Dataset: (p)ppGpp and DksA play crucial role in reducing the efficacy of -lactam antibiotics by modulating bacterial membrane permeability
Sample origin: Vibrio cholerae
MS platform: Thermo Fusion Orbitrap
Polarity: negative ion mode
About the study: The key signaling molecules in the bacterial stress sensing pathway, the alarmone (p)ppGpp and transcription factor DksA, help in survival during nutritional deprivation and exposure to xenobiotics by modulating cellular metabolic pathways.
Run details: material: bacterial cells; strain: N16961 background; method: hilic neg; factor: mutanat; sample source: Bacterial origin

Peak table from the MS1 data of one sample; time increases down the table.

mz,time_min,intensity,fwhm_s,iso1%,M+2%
280.8118,4.33,7.4e3,67,-,-
343.7421,4.33,7.2e3,87,-,-
209.9490,4.33,7.1e3,28,-,-
972.1350,4.33,6.4e3,74,-,-
187.8610,4.33,6.1e3,71,-,-
350.7966,4.33,5.2e3,39,-,-
124.0014,4.33,5.2e3,27,-,-
222.0304,4.33,4.7e3,9,-,-
137.9178,4.36,1.9e4,82,-,-
370.2350,4.36,1.7e4,14,-,-
225.0881,4.36,6.6e3,7,-,-
263.8896,4.36,6.5e3,71,-,-
524.5443,4.36,6.3e3,39,-,-
689.4964,4.36,5.8e3,19,-,-
216.0990,4.36,5.5e3,9,-,-
344.9313,4.36,5.4e3,28,-,-
636.4171,4.36,4.5e3,11,-,-
359.1251,4.39,1.7e4,11,-,-
238.0044,4.39,1.5e4,16,-,-
301.1407,4.39,7.3e3,14,-,-
127.0147,4.39,6.8e3,83,-,-
178.9518,4.39,6.2e3,14,-,-
316.7283,4.39,5.8e3,43,-,-
285.2713,4.39,5.2e3,16,-,-
229.1195,4.42,1.2e4,7,-,-
248.0332,4.42,1.0e4,32,-,-
528.6328,4.45,1.7e4,41,-,-
510.6614,4.45,1.6e4,39,-,-
512.6588,4.45,1.5e4,21,-,-
584.5943,4.45,1.1e4,23,-,-
586.5914,4.45,1.1e4,11,-,-
524.6383,4.45,1.1e4,39,-,-
660.5246,4.45,8.3e3,23,-,-
588.5892,4.45,6.8e3,14,-,-
514.6564,4.45,6.7e3,18,-,-
494.6878,4.45,6.5e3,32,-,-
678.4955,4.45,6.4e3,35,-,-
644.5508,4.45,5.8e3,16,-,-
302.8405,4.48,4.8e4,21,-,-
304.8378,4.48,3.7e4,19,-,-
452.7029,4.48,3.1e4,39,-,-
230.9050,4.48,2.5e4,19,-,-
176.9749,4.48,2.3e4,18,-,-
132.0301,4.48,1.9e4,9,-,-
360.7992,4.48,1.7e4,18,-,-
380.7678,4.48,1.6e4,19,-,-
117.0065,4.48,1.4e4,7,-,-
434.7316,4.48,1.3e4,19,-,-
306.8353,4.48,1.3e4,19,-,-
414.7470,4.48,1.1e4,21,-,-
117.0327,4.48,9.8e3,11,-,-
606.6886,4.48,9.7e3,12,-,-
324.8405,4.48,8.2e3,18,-,-
398.7730,4.48,7.3e3,27,-,-
333.0232,4.48,6.5e3,12,-,-
384.8904,4.51,3.5e4,11,-,-
386.8879,4.51,2.2e4,11,-,-
212.9338,4.51,2.1e4,19,-,-
201.9679,4.51,2.1e4,11,-,-
362.7964,4.51,2.0e4,18,-,-
498.7764,4.51,1.7e4,11,-,-
216.9447,4.51,1.7e4,21,-,-
368.9165,4.51,1.7e4,11,-,-
496.7789,4.51,1.6e4,12,-,-
534.7531,4.51,1.6e4,16,-,-
117.0353,4.51,1.4e4,12,-,-
444.8463,4.51,1.4e4,11,-,-
154.9751,4.51,1.3e4,16,-,-
330.9608,4.51,1.3e4,11,-,-
200.9808,4.51,1.2e4,14,-,-
462.8180,4.51,1.2e4,11,-,-
480.8049,4.51,1.2e4,11,-,-
608.6859,4.51,1.1e4,9,-,-
518.7791,4.51,1.1e4,12,-,-
466.9401,4.51,1.0e4,7,-,-
406.8726,4.51,9.6e3,11,-,-
516.7818,4.51,9.5e3,12,-,-
185.9939,4.51,9.4e3,11,-,-
610.6833,4.51,9.1e3,7,-,-
199.0224,4.51,8.2e3,11,-,-
364.7936,4.51,8.2e3,16,-,-
243.8814,4.51,8.2e3,11,-,-
248.9107,4.51,8.0e3,12,-,-
690.7357,4.51,7.4e3,9,-,-
542.8708,4.51,7.2e3,7,-,-
404.8933,4.51,6.8e3,7,-,-
203.9650,4.51,6.7e3,7,-,-
646.6420,4.51,6.4e3,11,-,-
296.8955,4.51,6.3e3,16,-,-
250.9078,4.51,6.1e3,14,-,-
236.9784,4.51,5.9e3,9,-,-
594.7093,4.51,5.9e3,11,-,-
500.7741,4.51,5.8e3,11,-,-
314.8668,4.51,5.7e3,12,-,-
780.5307,4.51,5.3e3,11,-,-
574.7063,4.51,5.0e3,9,-,-
406.8906,4.51,4.9e3,7,-,-
336.9138,4.51,4.9e3,14,-,-
520.7765,4.51,4.7e3,11,-,-
272.9112,4.51,4.6e3,12,-,-
388.7996,4.51,4.5e3,12,-,-
310.9579,4.54,5.0e4,9,-,-
279.8581,4.54,4.8e4,12,-,-
277.8610,4.54,4.4e4,14,-,-
217.9709,4.54,4.2e4,14,-,-
238.9367,4.54,4.0e4,16,-,-
458.8231,4.54,3.7e4,11,-,-
460.8204,4.54,3.6e4,12,-,-
348.9138,4.54,3.5e4,11,-,-
284.0180,4.54,3.2e4,9,-,-
348.9319,4.54,2.5e4,9,-,-
264.8846,4.54,2.4e4,18,-,-
286.8666,4.54,2.3e4,19,-,-
338.8172,4.54,2.3e4,18,-,-
442.8492,4.54,2.2e4,11,-,-
420.8671,4.54,2.2e4,11,-,-
332.9399,4.54,1.8e4,11,-,-
288.8637,4.54,1.8e4,23,-,-
422.8644,4.54,1.8e4,11,-,-
266.8818,4.54,1.7e4,16,-,-
214.9964,4.54,1.7e4,11,-,-
281.8551,4.54,1.5e4,14,-,-
532.7556,4.54,1.4e4,12,-,-
241.8843,4.54,1.4e4,14,-,-
294.9839,4.54,1.4e4,7,-,-
268.0440,4.54,1.4e4,9,-,-
342.8117,4.54,1.3e4,16,-,-
235.9186,4.54,1.2e4,18,-,-
428.9846,4.54,1.2e4,7,-,-
222.9627,4.54,1.2e4,14,-,-
422.8464,4.54,1.2e4,12,-,-
540.8732,4.54,1.1e4,7,-,-
116.6833,4.54,9.5e3,11,-,-
684.6158,4.54,8.8e3,11,-,-
572.7091,4.54,8.7e3,12,-,-
482.8024,4.54,8.6e3,11,-,-
412.7499,4.54,8.4e3,25,-,-
349.1255,4.54,8.2e3,7,-,-
424.8439,4.54,8.0e3,7,-,-
350.9118,4.54,7.7e3,9,-,-
508.6645,4.54,7.5e3,39,-,-
261.0020,4.54,7.4e3,18,-,-
764.6689,4.54,6.7e3,7,-,-
556.7352,4.54,6.5e3,9,-,-
674.7620,4.54,6.0e3,7,-,-
424.8622,4.54,5.9e3,7,-,-
600.8289,4.54,4.5e3,7,-,-
201.9969,4.57,2.9e4,18,-,-
338.1095,4.57,2.9e4,18,-,-
378.7704,4.57,2.8e4,21,-,-
340.8144,4.57,2.5e4,21,-,-
117.0343,4.57,2.2e4,11,-,-
436.7289,4.57,1.9e4,25,-,-
252.9524,4.57,1.7e4,14,-,-
536.7507,4.57,1.0e4,11,-,-
214.9311,4.57,8.4e3,14,-,-
592.7119,4.57,7.9e3,11,-,-
662.5214,4.57,7.7e3,37,-,-
416.7444,4.57,6.9e3,35,-,-
240.9348,4.57,6.5e3,11,-,-
668.6421,4.57,6.4e3,9,-,-
199.9418,4.57,6.0e3,18,-,-
666.6446,4.57,6.0e3,11,-,-
376.7731,4.60,2.7e4,19,-,-
526.6356,4.60,2.1e4,39,-,-
454.7003,4.60,2.0e4,21,-,-
450.7057,4.60,1.9e4,21,-,-
147.0450,4.60,1.6e4,30,-,-
438.7263,4.60,1.5e4,19,-,-
602.5656,4.60,9.5e3,39,-,-
649.7132,4.60,7.6e3,11,-,-
420.7552,4.60,5.2e3,18,-,-
139.0011,4.60,5.0e3,16,-,-
426.8754,4.60,4.5e3,9,-,-
173.0818,4.63,3.2e4,12,-,-
600.5683,4.63,1.2e4,23,-,-
312.8694,4.63,1.1e4,19,-,-
530.6304,4.63,9.7e3,37,-,-
658.5272,4.63,8.3e3,35,-,-
676.4982,4.63,7.8e3,39,-,-
456.6978,4.63,7.5e3,44,-,-
604.5631,4.63,7.0e3,39,-,-
488.6798,4.63,4.9e3,32,-,-
262.0489,4.66,1.1e4,30,-,-
630.4249,4.66,7.2e3,12,-,-
217.1194,4.66,6.1e3,23,-,-
734.4573,4.66,5.4e3,23,-,-
211.0014,4.66,5.3e3,12,-,-
283.0781,4.69,2.9e4,16,-,-
220.0827,4.69,2.2e4,16,-,-
214.0487,4.69,1.5e4,19,-,-
173.0567,4.69,1.5e4,11,-,-
167.0210,4.69,1.3e4,11,-,-
686.3864,4.69,7.5e3,14,-,-
483.3191,4.69,7.4e3,12,-,-
990.1060,4.69,5.4e3,12,-,-
478.5651,4.69,5.1e3,18,-,-
719.4875,4.72,3.4e4,41,-,-
228.0645,4.72,2.1e4,19,-,-
357.0013,4.72,1.6e4,9,-,-
159.0298,4.72,1.1e4,18,-,-
280.1040,4.72,7.6e3,43,-,-
266.7961,4.72,7.2e3,32,-,-
108.0214,4.72,6.7e3,27,-,-
135.0504,4.72,5.8e3,60,-,-
154.0369,4.72,5.4e3,12,-,-
404.9524,4.72,5.3e3,12,-,-
319.0451,4.72,5.0e3,7,-,-
219.8455,4.72,4.7e3,16,-,-
104.9537,4.72,4.6e3,12,-,-
278.8222,4.72,4.5e3,9,-,-
204.0199,4.75,1.6e4,21,-,-
560.4867,4.75,6.0e3,12,-,-
986.1109,4.75,5.3e3,12,-,-
115.9205,4.75,4.7e3,14,-,-
178.0370,4.75,4.6e3,12,-,-
356.0172,4.78,3.6e4,19,-,-
467.9235,4.78,2.2e4,18,-,-
503.8825,4.78,1.4e4,18,-,-
358.0145,4.78,1.4e4,19,-,-
106.0409,4.78,1.2e4,52,-,-
412.0912,4.78,1.2e4,16,-,-
541.8563,4.78,9.4e3,18,-,-
539.8591,4.78,9.1e3,14,-,-
160.0614,4.78,8.7e3,16,-,-
615.7890,4.78,7.5e3,14,-,-
414.0882,4.78,6.4e3,18,-,-
439.9786,4.78,6.4e3,16,-,-
133.0505,4.78,6.4e3,9,-,-
489.9055,4.78,5.5e3,11,-,-
988.1084,4.78,5.4e3,14,-,-
143.0348,4.78,5.2e3,16,-,-
487.9081,4.78,4.6e3,9,-,-
391.9939,4.81,2.7e4,19,16,65
380.0617,4.81,2.3e4,19,-,-
345.0802,4.81,1.6e4,19,-,-
465.9264,4.81,1.6e4,19,-,-
505.8797,4.81,1.4e4,19,-,-
469.9208,4.81,1.1e4,18,-,-
340.0431,4.81,1.0e4,18,-,-
216.0514,4.81,1.0e4,18,-,-
311.0243,4.81,9.1e3,14,-,-
431.9470,4.81,8.2e3,19,-,-
689.7215,4.81,6.9e3,18,-,-
579.8125,4.81,6.6e3,18,-,-
507.8770,4.81,5.5e3,16,-,-
314.7310,4.81,5.4e3,11,-,-
577.8148,4.81,5.1e3,12,-,-
549.9736,4.84,8.2e3,14,-,-
408.9464,4.84,5.4e3,11,-,-
169.0869,4.84,4.8e3,34,-,-
581.8098,4.84,4.5e3,14,-,-
366.0459,4.87,2.1e4,19,-,-
474.0439,4.87,1.9e4,14,-,-
346.9345,4.87,1.8e4,11,-,-
476.0409,4.87,7.1e3,9,-,-
420.8671,4.87,6.5e3,7,-,-
322.8433,4.87,6.2e3,35,-,-
587.9294,4.87,5.8e3,7,-,-
686.4770,4.87,5.4e3,27,-,-
543.8537,4.87,5.4e3,14,-,-
518.7791,4.87,5.2e3,7,-,-
214.9309,4.87,4.5e3,9,-,-
277.8610,4.90,3.8e4,11,-,-
400.1112,4.90,2.9e4,16,16,-
117.0035,4.90,1.6e4,9,-,-
745.5029,4.90,1.6e4,43,-,-
458.8230,4.90,1.5e4,11,-,-
348.9137,4.90,1.3e4,9,-,-
547.9763,4.90,1.1e4,12,-,-
283.0818,4.90,1.1e4,16,-,-
100.0119,4.90,7.7e3,11,-,-
534.7532,4.90,7.1e3,7,-,-
332.9398,4.90,7.1e3,7,-,-
498.7763,4.90,6.5e3,11,-,-
324.8404,4.90,5.7e3,9,-,-
326.8851,4.90,5.4e3,11,-,-
199.0224,4.90,4.9e3,12,-,-
395.9882,4.90,4.8e3,14,-,-
358.1986,4.92,1.6e4,11,-,-
438.0670,4.92,1.0e4,11,-,-
243.8813,4.92,7.1e3,12,-,-
585.9326,4.92,5.1e3,9,-,-
254.9681,4.92,4.5e3,12,-,-
187.0724,4.95,1.9e4,9,-,-
117.0352,4.95,1.3e4,11,-,-
429.9497,4.95,1.1e4,19,-,-
514.6563,4.95,4.8e3,14,-,-
400.8178,4.95,4.6e3,18,-,-
146.0457,4.98,4.0e4,7,-,-
163.0400,4.98,2.0e4,11,-,-
109.0406,4.98,1.2e4,170,-,-
214.9600,4.98,5.9e3,11,-,-
165.0192,5.01,4.4e4,12,-,-
159.0661,5.01,1.9e4,9,-,-
185.0567,5.01,1.2e4,7,-,-
259.8163,5.04,2.1e4,36,-,-
178.9429,5.04,6.7e3,69,-,-
196.0728,5.04,5.5e3,7,-,-
99.0449,5.04,4.9e3,16,-,-
477.1729,5.07,5.1e4,9,-,-
261.8926,5.07,9.9e3,39,-,-
674.4071,5.07,7.6e3,34,-,-
263.8896,5.07,6.9e3,55,-,-
213.8798,5.07,5.8e3,48,-,-
179.8418,5.07,5.7e3,53,-,-
390.2945,5.07,5.3e3,32,-,-
110.0246,5.07,4.7e3,23,-,-
717.4718,5.10,1.2e4,37,-,-
417.3225,5.10,9.9e3,44,-,-
312.7338,5.10,8.9e3,11,-,-
372.6896,5.10,8.1e3,57,-,-
314.8851,5.10,7.0e3,9,-,-
120.9276,5.13,2.0e4,25,-,-
300.8693,5.13,1.1e4,11,-,-
91.0300,5.13,1.0e4,208,-,-
290.8406,5.13,9.6e3,20,-,-
324.9138,5.13,6.3e3,9,-,-
316.7286,5.13,6.0e3,9,-,-
374.6871,5.13,4.9e3,9,-,-
188.9717,5.16,7.3e3,147,-,-
406.6296,5.19,4.4e4,9,-,-
135.0311,5.19,3.7e4,5,-,-
194.9969,5.19,3.0e4,7,-,-
185.0567,5.19,3.0e4,5,-,-
466.5852,5.19,2.9e4,9,-,-
556.4920,5.19,2.7e4,9,-,-
540.5181,5.19,2.3e4,9,-,-
112.8969,5.19,2.0e4,9,-,-
704.3574,5.19,1.7e4,11,-,-
262.7590,5.19,1.7e4,36,-,-
706.3546,5.19,1.7e4,9,-,-
468.5827,5.19,1.7e4,9,-,-
486.5540,5.19,1.6e4,9,-,-
201.0769,5.19,1.5e4,7,-,-
630.4247,5.19,1.5e4,9,-,-
690.3806,5.19,1.4e4,36,-,-
688.3836,5.19,1.3e4,41,-,-
473.2184,5.19,1.2e4,30,-,-
194.9058,5.19,1.1e4,11,-,-
544.5128,5.19,9.7e3,21,-,-
708.3516,5.19,9.7e3,9,-,-
986.1115,5.19,9.3e3,29,-,-
990.1058,5.19,8.6e3,13,-,-
125.0355,5.19,8.6e3,44,-,-
598.4777,5.19,8.5e3,27,-,-
672.4104,5.19,7.9e3,37,-,-
974.1320,5.19,7.8e3,29,-,-
694.3755,5.19,7.5e3,5,-,-
618.4456,5.19,7.3e3,29,-,-
462.5936,5.19,7.2e3,41,-,-
670.4136,5.19,6.4e3,30,-,-
158.0821,5.19,5.7e3,29,-,-
108.0215,5.19,5.6e3,55,-,-
347.0765,5.19,4.7e3,11,-,-
316.7231,5.22,5.3e4,34,-,-
260.7615,5.22,5.1e4,34,-,-
164.8378,5.22,5.0e4,9,-,-
166.8365,5.22,5.0e4,11,-,-
161.8422,5.22,4.8e4,7,-,-
208.9346,5.22,4.6e4,11,-,-
129.0192,5.22,4.4e4,20,-,-
482.5595,5.22,4.4e4,9,-,-
408.6268,5.22,4.3e4,9,-,-
318.7202,5.22,3.6e4,36,-,-
480.5622,5.22,3.4e4,23,-,-
247.0405,5.22,3.3e4,16,-,-
336.6916,5.22,3.3e4,23,-,-
227.1402,5.22,3.3e4,7,-,-
484.5567,5.22,3.2e4,9,-,-
119.9468,5.22,3.1e4,36,-,-
127.0399,5.22,3.1e4,7,-,-
135.8947,5.22,2.9e4,7,-,-
314.7259,5.22,2.7e4,25,-,-
242.7903,5.22,2.6e4,36,-,-
200.0565,5.22,2.4e4,7,-,-
410.6240,5.22,2.3e4,9,-,-
404.6324,5.22,2.2e4,11,-,-
210.9317,5.22,2.2e4,14,-,-
96.9219,5.22,2.1e4,14,-,-
390.6553,5.22,2.1e4,9,-,-
202.9604,5.22,2.1e4,11,-,-
240.7933,5.22,2.0e4,37,-,-
392.6526,5.22,2.0e4,32,-,-
558.4894,5.22,1.9e4,9,-,-
464.5878,5.22,1.9e4,7,-,-
213.0172,5.22,1.8e4,14,-,-
173.0567,5.22,1.7e4,11,-,-
244.7874,5.22,1.7e4,36,-,-
163.8393,5.22,1.6e4,7,-,-
146.8666,5.22,1.6e4,9,-,-
186.8286,5.22,1.6e4,25,-,-
135.9708,5.22,1.5e4,11,-,-
554.4947,5.22,1.5e4,9,-,-
632.4219,5.22,1.5e4,18,-,-
614.4509,5.22,1.4e4,9,-,-
258.1461,5.22,1.4e4,7,-,-
168.8575,5.22,1.4e4,11,-,-
329.1528,5.22,1.4e4,9,-,-
478.5650,5.22,1.4e4,7,-,-
